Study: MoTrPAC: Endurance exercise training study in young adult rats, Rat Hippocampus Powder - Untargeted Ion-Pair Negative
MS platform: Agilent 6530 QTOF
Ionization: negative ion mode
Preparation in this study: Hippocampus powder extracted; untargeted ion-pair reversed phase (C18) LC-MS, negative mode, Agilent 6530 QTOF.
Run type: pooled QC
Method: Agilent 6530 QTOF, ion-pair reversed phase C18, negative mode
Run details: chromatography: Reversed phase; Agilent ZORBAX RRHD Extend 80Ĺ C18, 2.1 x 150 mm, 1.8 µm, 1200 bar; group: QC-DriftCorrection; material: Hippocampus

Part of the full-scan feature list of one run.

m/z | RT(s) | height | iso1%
980.017 | 29 | 2.0e5 | 22
982.992 | 29 | 2.4e4 | 20
955.971 | 29 | 1.7e4 | 21
1037.932 | 29 | 4.7e3 | 37
724.990 | 60 | 8.3e3 | -
447.034 | 60 | 6.1e3 | -
545.010 | 60 | 5.8e3 | -
365.032 | 60 | 4.7e3 | -
746.987 | 62 | 1.7e4 | 22
463.009 | 62 | 1.1e4 | -
649.010 | 62 | 9.2e3 | -
828.990 | 62 | 8.9e3 | -
838.942 | 62 | 8.1e3 | 35
658.962 | 62 | 7.6e3 | 38
642.989 | 62 | 6.9e3 | -
920.946 | 62 | 6.1e3 | 46
822.968 | 62 | 6.1e3 | -
560.986 | 62 | 5.6e3 | -
910.990 | 62 | 4.9e3 | -
1008.968 | 62 | 4.9e3 | -
469.029 | 62 | 4.4e3 | -
680.958 | 63 | 5.7e4 | -
762.961 | 63 | 4.0e4 | 21
582.981 | 63 | 3.9e4 | 18
664.984 | 63 | 2.7e4 | 18
844.963 | 63 | 2.2e4 | 23
942.940 | 63 | 2.2e4 | -
485.004 | 63 | 1.6e4 | 14
682.957 | 63 | 1.3e4 | -
567.007 | 63 | 1.2e4 | 22
1122.918 | 63 | 1.1e4 | -
926.966 | 63 | 9.6e3 | 32
944.940 | 63 | 8.3e3 | 26
756.939 | 63 | 7.8e3 | -
387.027 | 63 | 7.7e3 | -
502.977 | 63 | 6.9e3 | -
854.918 | 63 | 6.6e3 | -
1018.920 | 63 | 5.7e3 | 40
501.981 | 63 | 5.7e3 | -
494.957 | 63 | 5.4e3 | -
